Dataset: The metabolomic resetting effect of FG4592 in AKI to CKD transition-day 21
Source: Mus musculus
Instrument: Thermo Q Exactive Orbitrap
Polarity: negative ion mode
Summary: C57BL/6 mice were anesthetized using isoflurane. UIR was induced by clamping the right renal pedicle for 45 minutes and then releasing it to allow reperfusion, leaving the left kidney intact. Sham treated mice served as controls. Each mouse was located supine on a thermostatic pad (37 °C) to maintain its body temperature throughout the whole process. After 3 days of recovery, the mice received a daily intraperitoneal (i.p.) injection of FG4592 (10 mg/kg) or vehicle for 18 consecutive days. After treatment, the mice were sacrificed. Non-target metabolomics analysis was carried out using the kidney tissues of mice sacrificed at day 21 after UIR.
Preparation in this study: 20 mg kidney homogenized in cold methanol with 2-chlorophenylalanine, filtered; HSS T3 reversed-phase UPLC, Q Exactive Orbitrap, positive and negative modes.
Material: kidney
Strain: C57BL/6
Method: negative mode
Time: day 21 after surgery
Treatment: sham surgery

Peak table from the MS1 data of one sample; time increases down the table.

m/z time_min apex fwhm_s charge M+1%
136.998 0.51 5.6e5 6 - -
112.050 0.51 3.6e5 3 - -
271.228 0.51 2.6e5 3 - -
126.018 0.51 2.6e5 3 - -
146.024 0.51 2.5e5 9 - -
151.025 0.51 2.4e5 5 - -
128.070 0.51 2.1e5 5 - -
151.014 0.51 1.9e5 12 - -
379.235 0.51 1.7e5 5 - -
131.089 0.51 1.6e5 6 - -
241.083 0.51 1.4e5 10 - -
303.234 0.51 1.4e5 3 - -
295.228 0.51 1.3e5 3 - -
327.218 0.51 1.2e5 10 - -
297.119 0.51 1.2e5 17 - -
171.102 0.51 1.1e5 6 - -
153.029 0.51 1.1e5 32 - -
163.050 0.51 1.1e5 3 - -
157.086 0.51 9.0e4 9 - -
233.155 0.51 8.7e4 3 - -
180.066 0.51 7.6e4 46 - -
143.070 0.51 7.5e4 10 - -
277.145 0.51 6.9e4 9 - -
139.050 0.51 6.5e4 23 - -
200.056 0.51 5.4e4 6 - -
168.029 0.51 5.4e4 3 - -
227.067 0.51 5.4e4 9 - -
227.128 0.51 5.2e4 45 - -
127.002 0.51 5.1e4 10 - -
309.208 0.51 4.9e4 5 - -
185.081 0.51 4.8e4 45 - -
182.045 0.51 4.7e4 10 - -
180.029 0.51 4.7e4 6 - -
199.097 0.51 4.5e4 12 - -
165.030 0.51 4.1e4 12 - -
155.081 0.51 3.9e4 8 - -
213.113 0.51 3.8e4 3 - -
199.072 0.51 3.5e4 13 - -
148.043 0.53 3.0e5 10 - -
118.050 0.53 2.8e5 11 - -
124.039 0.53 2.3e5 5 - -
151.060 0.53 2.2e5 15 - -
198.032 0.53 1.7e5 8 - -
197.066 0.53 1.0e5 15 - -
287.089 0.53 9.1e4 24 - -
239.077 0.53 7.1e4 44 - -
137.023 0.56 3.2e5 6 - -
140.985 0.56 1.6e5 42 - -
96.959 0.56 5.2e4 9 - -
167.045 0.56 4.2e4 23 - -
174.055 0.56 2.8e4 16 - -
158.977 0.59 4.7e5 38 1 11
125.034 0.59 4.2e5 12 1 6
174.955 0.59 3.9e5 39 - -
122.023 0.59 3.0e5 6 - -
135.893 0.59 2.7e5 10 - -
137.034 0.59 2.1e5 25 - -
151.039 0.59 1.4e5 48 - -
132.899 0.59 1.3e5 40 - -
136.039 0.59 1.3e5 42 - -
110.023 0.59 1.0e5 37 - -
96.968 0.59 8.8e4 37 - -
155.045 0.59 8.7e4 19 - -
193.050 0.59 8.4e4 40 - -
130.982 0.59 7.1e4 39 - -
150.055 0.59 6.3e4 12 - -
213.879 0.59 5.8e4 18 - -
161.035 0.59 5.5e4 33 - -
147.019 0.59 5.2e4 13 - -
118.040 0.59 4.7e4 28 - -
211.061 0.59 4.5e4 33 - -
147.044 0.59 4.4e4 10 - -
163.014 0.59 4.2e4 30 - -
118.028 0.59 4.2e4 9 - -
153.054 0.59 3.8e4 13 - -
185.092 0.59 3.7e4 23 - -
202.071 0.59 3.3e4 8 - -
255.881 0.59 3.3e4 18 - -
188.034 0.59 3.2e4 5 - -
153.066 0.59 3.2e4 23 - -
176.894 0.59 3.2e4 33 - -
186.076 0.59 3.2e4 31 - -
134.023 0.59 3.1e4 9 - -
195.077 0.59 2.9e4 16 - -
139.014 0.61 1.0e5 46 - -
149.023 0.61 8.1e4 33 - -
253.093 0.61 5.1e4 45 - -
138.030 0.61 4.1e4 39 - -
87.007 0.64 3.2e5 8 - -
127.014 0.64 2.8e5 9 - -
144.065 0.64 2.7e5 10 - -
131.034 0.64 1.8e5 10 - -
141.029 0.64 1.3e5 33 - -
194.896 0.64 6.7e4 12 - -
109.028 0.64 4.2e4 37 - -
132.065 0.64 4.0e4 30 - -
134.035 0.64 3.6e4 15 - -
142.050 0.67 4.0e5 28 - -
194.913 0.67 3.8e4 11 - -
247.963 0.67 3.2e4 10 - -
242.873 0.67 2.9e4 11 - -
159.055 0.67 2.5e4 22 - -
164.034 0.67 7.3e4 53 - -
234.872 0.67 3.7e4 33 - -
176.046 0.67 2.6e4 8 - -
164.071 0.68 3.9e5 39 - -
130.050 0.68 2.4e5 12 - -
112.014 0.68 7.0e4 39 - -
163.039 0.68 5.9e4 40 - -
152.045 0.68 4.3e4 14 - -
117.927 0.69 3.1e5 35 - -
151.025 0.69 2.1e5 11 - -
140.034 0.69 1.1e5 42 - -
201.124 0.69 7.9e4 31 - -
194.914 0.69 7.0e4 12 - -
154.050 0.69 6.5e4 42 - -
167.034 0.69 5.5e4 33 - -
213.088 0.69 2.9e4 10 - -
134.046 0.69 6.5e5 4 - -
135.893 0.69 2.3e5 3 - -
162.019 0.69 1.5e5 39 - -
286.912 0.69 8.0e4 28 - -
160.039 0.69 7.5e4 43 - -
240.871 0.69 6.1e4 33 - -
163.003 0.69 4.5e4 16 - -
173.045 0.69 4.4e4 39 - -
209.934 0.69 4.0e4 23 - -
124.050 0.69 3.2e4 17 - -
350.861 0.70 2.6e5 32 - -
126.030 0.70 2.6e5 16 - -
171.019 0.70 2.4e5 18 - -
181.050 0.70 1.2e5 48 - -
137.891 0.70 8.6e4 40 - -
148.060 0.70 8.4e4 43 - -
184.061 0.70 6.7e4 40 - -
162.055 0.70 4.1e4 20 - -
157.049 0.70 3.6e4 39 - -
241.119 0.70 2.6e4 15 - -
176.010 0.70 2.6e4 11 - -
215.009 0.71 5.5e5 34 1 12
192.911 0.71 4.8e5 33 - -
137.023 0.71 3.9e5 11 1 10
208.934 0.71 2.9e5 32 - -
147.029 0.71 1.8e5 17 - -
156.065 0.71 1.5e5 46 - -
114.933 0.71 1.4e5 34 - -
270.889 0.71 9.7e4 33 - -
118.925 0.71 9.2e4 35 - -
151.050 0.71 9.2e4 36 - -
165.055 0.71 7.8e4 42 - -
190.014 0.71 5.4e4 37 - -
147.065 0.71 5.3e4 40 - -
100.003 0.71 4.8e4 15 - -
132.922 0.71 4.1e4 33 - -
340.796 0.71 3.8e4 16 - -
225.113 0.71 3.5e4 46 - -
193.910 0.71 3.2e4 18 - -
132.029 0.71 2.6e4 14 - -
197.902 0.72 4.9e4 33 - -
237.061 0.72 3.2e4 35 - -
227.960 0.72 2.8e4 11 - -
198.076 0.72 2.7e4 14 - -
125.042 0.72 2.6e4 30 - -
129.054 0.73 1.5e5 14 - -
166.050 0.73 6.7e4 46 - -
116.034 0.73 2.7e5 31 - -
131.034 0.73 2.1e5 5 - -
123.007 0.73 1.4e5 50 - -
285.077 0.73 1.3e5 48 - -
159.084 0.73 4.1e4 31 - -
123.019 0.73 3.7e4 39 - -
118.931 0.73 3.0e4 16 - -
127.014 0.74 2.6e5 2 - -
118.050 0.74 1.8e5 3 - -
428.838 0.74 4.9e4 31 - -
352.858 0.75 3.9e4 29 - -
179.034 0.75 3.1e4 17 - -
117.018 0.75 3.0e5 5 - -
197.909 0.75 3.3e4 33 - -
134.046 0.76 5.4e5 1 - -
196.903 0.76 3.8e5 33 - -
154.946 0.76 4.8e4 32 - -
130.050 0.77 2.3e5 2 - -
151.060 0.77 1.7e5 3 - -
218.963 0.77 4.1e4 32 - -
226.966 0.77 2.7e4 6 - -
87.007 0.78 4.4e5 9 - -
125.034 0.78 2.5e5 4 - -
171.946 0.78 7.6e4 32 - -
232.924 0.78 4.5e4 28 - -
168.066 0.78 3.5e4 19 - -
173.081 0.78 7.4e4 45 - -
286.081 0.78 2.8e4 29 - -
368.871 0.78 2.7e4 23 - -
127.014 0.79 2.6e5 4 - -
143.053 0.79 3.4e4 29 - -
177.055 0.79 2.7e4 21 - -
117.018 0.80 3.1e5 3 - -
241.119 0.80 2.8e4 18 - -
112.984 0.80 4.5e5 4 - -
